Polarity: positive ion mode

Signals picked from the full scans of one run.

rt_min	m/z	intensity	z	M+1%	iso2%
9.29	110.020	3.8e1	-	-	-
9.29	143.963	1.9e1	-	-	-
9.29	165.983	8.5e0	-	-	-
9.29	101.012	7.1e0	-	-	-
9.29	143.047	4.1e0	-	-	-
9.30	110.018	3.0e1	-	-	-
9.30	112.959	1.0e1	-	-	-
9.30	126.957	7.3e0	-	-	-
9.30	149.030	4.1e0	-	-	-
9.31	115.969	2.3e1	-	-	-
9.31	140.959	7.1e0	-	-	-
9.32	140.992	1.1e1	-	-	-
9.32	116.969	4.1e0	-	-	-
9.34	138.967	4.1e0	-	-	-
9.34	111.982	2.8e1	-	-	-
9.34	169.980	2.3e1	-	-	-
9.34	156.968	1.4e1	-	-	-
9.34	100.010	8.1e0	-	-	-
9.34	275.179	3.0e0	-	-	-
9.35	139.993	2.8e1	-	-	-
9.35	102.125	5.3e0	-	-	-
9.36	241.884	2.5e1	-	-	-
9.36	111.519	2.0e1	-	-	-
9.36	258.890	1.7e1	-	-	-
9.36	171.991	1.2e1	-	-	-
9.37	147.966	6.2e0	-	-	-
9.37	129.950	5.1e0	-	-	-
9.38	100.014	1.0e1	-	-	-
9.38	125.985	4.1e0	-	-	-
9.38	139.018	4.1e0	-	-	-
9.39	241.888	2.6e1	-	-	-
9.39	182.982	2.2e1	-	-	-
9.39	137.991	8.1e0	-	-	-
9.39	101.509	5.1e0	-	-	-
9.39	186.000	4.1e0	-	-	-
9.39	116.982	3.0e0	-	-	-
9.39	145.933	1.5e1	-	-	-
9.40	112.962	1.6e1	-	-	-
9.40	113.013	9.1e0	-	-	-
9.40	101.067	7.8e0	-	-	-
9.41	102.013	4.1e0	-	-	-
9.42	140.995	1.0e1	-	-	-
9.42	228.275	6.1e0	-	-	-
9.43	102.032	8.1e0	-	-	-
9.43	126.964	8.1e0	-	-	-
9.45	158.004	2.3e1	-	-	-
9.45	117.960	1.0e1	-	-	-
9.45	110.517	3.0e0	-	-	-
9.47	139.991	2.9e1	-	-	-
9.47	243.886	1.1e1	-	-	-
9.47	146.976	6.1e0	-	-	-
9.48	115.967	2.7e1	-	-	-
9.48	241.886	2.1e1	-	-	-
9.48	111.977	1.5e1	-	-	-
9.48	131.972	5.1e0	-	-	-
9.48	100.010	5.1e0	-	-	-
9.48	293.211	3.0e0	-	-	-
9.49	143.964	2.2e1	-	-	-
9.49	130.002	6.1e0	-	-	-
9.50	184.984	2.1e1	-	-	-
9.50	101.008	6.1e0	-	-	-
9.50	163.987	5.1e0	-	-	-
9.50	117.935	5.1e0	-	-	-
9.50	165.992	9.1e0	-	-	-
9.50	102.095	5.1e0	-	-	-
9.51	159.971	1.1e1	-	-	-
9.53	114.019	5.1e0	-	-	-
9.54	126.957	8.1e0	-	-	-
9.54	194.125	6.1e0	-	-	-
9.55	154.993	2.3e1	-	-	-
9.55	147.971	5.8e0	-	-	-
9.55	176.971	5.1e0	-	-	-
9.55	101.044	3.0e0	-	-	-
9.56	142.998	5.1e0	-	-	-
9.57	145.941	1.3e1	-	-	-
9.57	113.019	1.0e1	-	-	-
9.57	117.931	3.2e0	-	-	-
9.58	158.008	1.8e1	-	-	-
9.58	169.979	1.8e1	-	-	-
9.58	130.007	7.1e0	-	-	-
9.58	146.981	6.1e0	-	-	-
9.58	204.955	4.6e0	-	-	-
9.58	109.519	4.1e0	-	-	-
9.59	171.998	1.4e1	-	-	-
9.59	244.879	3.0e0	-	-	-
9.60	139.988	2.6e1	-	-	-
9.60	100.963	3.0e0	-	-	-
9.61	201.007	1.6e1	-	-	-
9.61	158.003	1.3e1	-	-	-
9.61	165.998	7.1e0	-	-	-
9.61	102.034	6.1e0	-	-	-
9.61	148.970	3.0e0	-	-	-
9.62	156.974	1.4e1	-	-	-
9.62	127.966	7.1e0	-	-	-
9.63	115.968	2.3e1	-	-	-
9.63	100.016	8.1e0	-	-	-
9.64	153.987	1.3e1	-	-	-
9.64	130.015	1.0e1	-	-	-
9.65	100.011	8.9e0	-	-	-
9.65	102.503	3.0e0	-	-	-
9.66	169.983	2.0e1	-	-	-
9.66	158.007	1.8e1	-	-	-
9.66	102.016	9.0e0	-	-	-
9.66	144.983	8.3e0	-	-	-
9.66	131.973	4.1e0	-	-	-
9.67	165.982	7.1e0	-	-	-
9.67	137.980	7.1e0	-	-	-
9.67	129.952	4.1e0	-	-	-
9.67	284.917	3.0e0	-	-	-
9.68	282.912	6.1e0	-	-	-
9.68	101.076	5.1e0	-	-	-
9.68	182.180	3.0e0	-	-	-
9.68	139.025	3.0e0	-	-	-
9.69	140.995	2.1e1	-	-	-
9.70	159.965	2.0e1	-	-	-
9.70	101.508	6.1e0	-	-	-
9.71	110.020	3.3e1	-	-	-
9.71	115.964	1.9e1	-	-	-
9.72	111.520	2.0e1	-	-	-
9.72	258.889	2.1e1	-	-	-
9.73	108.971	3.0e0	-	-	-
9.74	111.982	2.2e1	-	-	-
9.74	142.992	6.7e0	-	-	-
9.75	241.884	3.0e1	-	-	-
9.75	117.957	1.4e1	-	-	-
9.75	109.525	3.0e0	-	-	-
9.76	100.006	5.1e0	-	-	-
9.77	303.883	9.9e0	-	-	-
9.77	274.853	8.1e0	-	-	-
9.78	125.972	1.0e1	-	-	-
9.79	183.084	1.4e1	-	-	-
9.79	144.978	6.3e0	-	-	-
9.80	111.520	2.0e1	-	-	-
9.80	145.947	1.2e1	-	-	-
9.82	113.017	1.8e1	-	-	-
9.83	112.518	1.4e1	-	-	-
9.83	102.124	5.1e0	-	-	-
9.83	139.988	2.2e1	-	-	-
9.83	100.011	5.9e0	-	-	-
9.84	127.966	6.1e0	-	-	-
9.84	129.951	4.1e0	-	-	-
9.84	148.974	4.1e0	-	-	-
9.85	110.019	3.9e1	-	-	-
9.87	139.021	3.0e0	-	-	-
9.88	111.981	1.7e1	-	-	-
9.89	139.991	3.1e1	-	-	-
9.89	100.511	2.4e1	-	-	-
9.92	140.995	1.3e1	-	-	-
9.92	363.803	4.1e0	-	-	-
9.93	110.952	4.1e0	-	-	-
9.94	115.970	2.1e1	-	-	-
9.94	416.215	7.1e0	-	-	-
9.94	258.884	1.4e1	-	-	-
9.94	147.965	8.8e0	-	-	-
9.94	110.526	6.1e0	-	-	-
9.95	184.983	3.1e1	-	-	-
9.95	115.966	2.1e1	-	-	-
9.95	102.093	6.1e0	-	-	-
9.95	102.016	6.1e0	-	-	-
9.95	178.988	3.0e0	-	-	-
9.97	239.882	3.1e0	-	-	-
9.98	107.077	3.6e0	-	-	-
9.99	111.519	1.9e1	-	-	-
10.00	102.126	6.1e0	-	-	-
10.00	138.988	5.3e0	-	-	-
10.00	262.864	3.0e0	-	-	-
10.00	154.990	2.2e1	-	-	-
10.00	303.889	1.0e1	-	-	-
10.01	101.509	7.1e0	-	-	-
10.02	241.883	2.7e1	-	-	-
10.02	416.211	9.1e0	-	-	-
10.02	137.989	3.0e0	-	-	-
10.05	223.984	6.3e0	-	-	-
10.05	146.986	5.1e0	-	-	-
10.05	149.952	4.1e0	-	-	-
10.05	102.037	3.6e0	-	-	-
10.05	113.016	1.6e1	-	-	-
10.06	130.005	8.6e0	-	-	-
10.08	139.990	3.2e1	-	-	-
10.08	115.966	2.3e1	-	-	-
10.08	184.986	2.2e1	-	-	-
10.09	128.956	3.8e1	1	8	-
10.09	140.956	1.0e1	-	-	-
10.09	199.993	8.1e0	-	-	-
10.09	101.074	7.1e0	-	-	-
10.10	303.884	1.4e1	-	-	-
10.10	236.946	8.1e0	-	-	-
10.11	112.969	1.3e1	-	-	-
10.11	119.096	3.0e0	-	-	-
10.12	110.522	6.1e0	-	-	-
10.12	130.009	5.1e0	-	-	-
10.13	111.116	6.1e0	-	-	-
10.14	415.215	2.3e1	-	-	-
10.14	102.031	8.0e0	-	-	-
10.14	125.977	7.1e0	-	-	-
10.16	112.518	1.2e1	-	-	-
10.16	191.185	8.1e0	-	-	-
10.16	367.653	1.4e1	-	-	-
10.16	117.960	8.1e0	-	-	-
10.17	354.279	3.0e1	-	-	-
